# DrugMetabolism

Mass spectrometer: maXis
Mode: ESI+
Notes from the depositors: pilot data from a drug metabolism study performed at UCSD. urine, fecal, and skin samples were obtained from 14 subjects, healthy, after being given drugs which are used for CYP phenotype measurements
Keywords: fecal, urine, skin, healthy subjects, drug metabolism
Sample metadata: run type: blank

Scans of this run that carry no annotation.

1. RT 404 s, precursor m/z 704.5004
99.082 71
101.092 47
157.103 47
175.133 43
233.174 108
365.137 999
366.134 189
389.249 47
501.298 41
701.416 41

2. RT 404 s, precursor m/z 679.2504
117.087 45
337.104 506
338.112 83
365.136 999
366.138 154
367.141 69

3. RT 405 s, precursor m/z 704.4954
87.040 43
99.077 59
117.090 63
157.120 42
175.132 57
213.033 43
233.177 119
283.261 73
287.192 42
338.119 45
364.246 56
365.136 999
366.135 170
367.134 55
496.859 41
699.155 44
701.534 60

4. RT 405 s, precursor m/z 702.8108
99.073 143
108.081 149
115.075 143
117.085 343
118.088 132
204.155 135
233.166 189
247.828 195
286.852 129
305.872 143
325.892 120
360.250 140
365.137 999
366.142 123
380.245 163
380.751 232
409.265 129
409.770 163
429.271 189
438.288 361
438.792 152
447.294 137
467.307 218
467.817 163
496.323 198
496.848 203
505.328 135
554.373 318

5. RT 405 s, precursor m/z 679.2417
137.106 41
166.126 44
337.104 534
338.110 116
365.137 999
366.141 303
367.142 49

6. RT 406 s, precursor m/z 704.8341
108.082 61
115.075 48
117.087 104
155.078 79
157.124 55
175.130 89
291.156 46
337.099 51
365.136 999
366.137 175

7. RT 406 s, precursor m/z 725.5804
113.054 83
119.100 110
290.165 156
309.284 97
365.138 113
383.135 87
411.370 97
415.748 117
439.204 153
469.344 83
495.265 150
496.260 196
520.671 97
551.333 260
552.328 193
607.385 649
608.386 313
609.391 156
663.453 999
664.462 376
665.459 216
677.441 83
683.049 93
685.435 303
706.486 163
707.136 83
722.603 83
725.590 846

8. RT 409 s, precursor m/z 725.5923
117.086 89
118.085 120
174.067 92
175.133 136
193.060 86
193.103 117
195.148 120
209.010 89
251.134 108
257.219 105
322.329 89
447.315 92
455.211 98
484.272 101
495.269 197
533.822 184
551.334 247
552.329 219
567.192 89
607.388 273
608.388 320
663.456 469
664.436 431
664.463 485
665.458 231
685.450 149
723.986 98
725.595 999

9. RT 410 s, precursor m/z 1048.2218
101.101 23
186.120 35
199.125 30
206.144 36
215.152 23
290.152 44
307.105 24
356.075 25
402.224 23
412.031 26
457.019 27
504.110 23
512.198 25
632.446 35
681.444 24
709.977 27
768.056 41
776.493 24
832.624 25
834.081 44
853.554 27
916.383 38
922.306 31
1045.256 50
1045.532 23
1045.729 84
1046.263 104
1048.231 999

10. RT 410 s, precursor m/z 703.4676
117.090 295
155.080 77
157.120 87
175.124 114
186.122 171
193.771 94
204.151 83
213.020 73
233.104 75
233.175 232
244.167 79
253.186 75
283.266 236
302.201 75
306.209 73
342.224 79
365.134 999
366.138 108
438.290 79
466.838 96
467.300 87
525.346 87
545.376 145
545.870 79
554.872 79
671.387 108
679.459 94
701.421 136

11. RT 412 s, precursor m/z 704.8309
87.039 108
101.090 79
115.078 72
117.088 168
137.104 130
161.080 55
175.133 55
176.131 55
204.167 53
233.177 71
237.112 76
286.855 81
293.213 56
306.205 105
311.238 55
329.236 49
349.205 49
349.256 56
363.915 60
365.138 999
366.139 236
408.244 58
408.271 50
415.750 59
505.324 62
621.437 75
679.472 55
693.816 55

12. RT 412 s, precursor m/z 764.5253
87.036 131
93.026 136
97.057 116
108.083 160
111.073 121
117.087 383
175.128 238
215.130 155
224.170 121
244.166 340
248.828 155
267.173 257
268.001 121
273.186 126
288.162 155
331.251 131
365.162 126
377.222 116
420.978 121
438.777 189
495.810 121
525.350 189
525.860 199
612.418 146
689.448 121
706.157 204
713.619 116
764.528 999

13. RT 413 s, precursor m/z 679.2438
117.088 82
175.134 54
337.105 458
338.108 155
365.137 999
366.141 318
367.138 60

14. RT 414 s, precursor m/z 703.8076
108.082 114
117.089 147
145.101 52
155.074 52
175.129 58
186.124 58
215.140 50
262.133 50
283.259 122
286.851 50
290.153 68
305.874 132
319.667 55
337.103 77
365.137 999
366.143 157
386.224 77
438.283 85
438.789 80
447.290 83
468.317 79
496.827 89
505.338 95
525.357 87
554.853 76
563.385 55
612.922 59
639.375 59

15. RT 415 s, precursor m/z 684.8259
79.059 76
87.040 212
99.074 338
101.092 71
108.081 309
115.070 284
117.088 964
133.082 89
137.103 546
149.058 82
157.118 144
166.123 119
175.132 999
176.134 82
196.151 81
231.152 71
233.176 431
291.214 114
338.107 222
339.111 109
365.134 183
366.140 232
367.140 112
407.297 156
425.309 97
681.577 203
681.629 84
682.572 242

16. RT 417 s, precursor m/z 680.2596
99.077 50
108.083 46
115.072 43
117.088 115
157.117 40
233.177 41
337.104 415
338.108 121
365.136 999
366.140 168

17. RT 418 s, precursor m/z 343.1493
77.038 64
83.079 46
97.035 46
105.026 99
123.043 68
123.074 46
133.086 58
153.090 41
155.148 42
163.073 999
164.079 153
189.014 42
209.895 42
218.931 42
250.222 46
254.916 41
286.156 52
295.071 83
296.301 41
327.203 104
341.263 160

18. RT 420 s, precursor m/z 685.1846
87.038 136
101.091 155
102.097 171
108.082 850
115.071 410
117.086 999
135.099 109
137.105 551
157.118 263
166.129 225
173.114 193
175.130 896
176.139 92
195.150 269
233.173 513
291.215 367
309.281 128
401.138 122
457.191 119
513.260 350
569.313 274
625.375 364
626.388 307
681.565 478
681.622 117
682.576 312
683.417 119
683.575 147

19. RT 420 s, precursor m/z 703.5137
87.039 87
99.077 151
108.082 258
116.081 118
117.089 388
137.103 225
138.105 135
157.120 92
166.128 179
175.133 342
195.140 140
203.106 100
213.120 92
215.164 115
224.170 97
233.178 332
253.194 84
286.851 107
291.221 253
295.080 92
305.881 89
306.204 148
365.137 999
366.143 296
409.791 97
524.342 87
536.339 97
541.388 95

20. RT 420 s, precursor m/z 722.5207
93.063 127
99.075 124
113.056 94
115.069 143
145.047 111
262.195 85
283.263 85
284.267 91
306.209 176
365.135 120
383.143 88
438.285 153
439.203 264
440.210 143
495.283 267
496.264 228
497.282 101
551.330 397
607.384 345
608.382 137
608.425 156
657.980 146
663.456 999
664.455 664
665.463 114
675.166 98
685.437 98
698.394 111

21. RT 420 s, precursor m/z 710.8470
101.087 55
108.084 113
115.074 73
117.086 81
156.089 57
157.127 49
219.778 46
253.853 50
259.801 43
261.186 53
302.212 53
304.222 63
337.108 95
337.193 47
340.165 44
348.970 50
365.136 999
366.140 448
368.135 46
505.165 55
505.331 46
533.376 50
689.673 50
689.707 44
706.796 53
707.161 76
707.574 147
708.586 140

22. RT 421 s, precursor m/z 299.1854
81.063 81
113.054 62
123.113 97
133.083 131
136.002 72
159.008 66
169.083 72
189.164 78
190.050 62
195.122 87
203.107 97
239.149 159
253.180 50
283.170 84
285.021 53
299.183 999

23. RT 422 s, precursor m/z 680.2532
337.105 406
338.108 115
365.136 999
366.139 268

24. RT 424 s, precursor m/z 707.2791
99.076 62
115.069 44
117.088 130
157.117 43
159.134 52
166.130 44
175.132 95
206.137 57
233.176 61
365.136 999
366.139 186
367.138 42
447.288 43
679.469 43

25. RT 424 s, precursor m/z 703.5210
81.066 44
117.085 51
161.077 47
166.131 42
175.132 98
176.134 81
232.131 51
233.174 116
273.194 42
309.227 46
319.681 46
342.169 50
365.135 999
366.140 105
439.333 44
487.092 43
495.828 51
555.377 55
626.922 40
640.438 55

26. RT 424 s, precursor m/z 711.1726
81.067 64
87.038 72
99.077 61
108.083 63
117.088 90
137.111 64
166.126 272
175.127 73
186.123 120
195.802 118
196.137 77
215.154 54
253.188 63
331.230 66
337.111 84
365.136 999
366.138 208
367.139 260
392.196 77
394.210 86
448.297 68
456.312 88
501.323 64
707.502 143
707.570 122
708.585 476
709.464 93
709.591 90

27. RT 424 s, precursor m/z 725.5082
97.063 97
176.132 108
213.121 177
215.139 137
232.115 143
259.148 94
290.157 77
325.224 91
329.196 114
337.104 168
348.901 77
389.272 80
407.290 74
439.203 137
465.336 111
468.447 77
495.268 208
496.269 94
551.329 305
552.334 80
607.385 380
608.395 111
663.459 999
664.446 722
665.438 103
685.443 197
723.184 111
723.855 91

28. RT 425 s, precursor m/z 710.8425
108.084 77
117.087 41
166.127 48
175.131 61
195.164 42
224.174 91
233.178 67
244.171 78
317.909 48
365.136 999
366.140 255
367.145 86
368.144 44
621.416 69
707.572 132
708.588 150

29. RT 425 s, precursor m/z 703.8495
87.042 79
101.090 42
103.057 42
108.080 41
115.070 47
117.090 86
137.105 173
166.124 52
173.124 52
175.130 133
204.154 62
227.209 41
232.807 45
233.170 88
269.046 41
306.211 68
309.280 50
310.308 41
328.842 41
349.256 42
365.137 999
366.143 170
387.258 41
554.875 42
655.375 47

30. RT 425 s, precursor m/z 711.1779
81.032 72
108.082 63
115.069 150
117.086 97
137.106 116
174.121 53
175.123 78
175.135 100
195.808 68
215.150 159
233.177 64
262.195 53
292.227 70
323.896 61
331.245 53
339.794 76
341.745 57
365.135 999
366.139 531
367.137 63
380.202 57
389.252 85
416.794 76
506.347 87
679.474 82
707.582 190
708.581 233
709.596 154
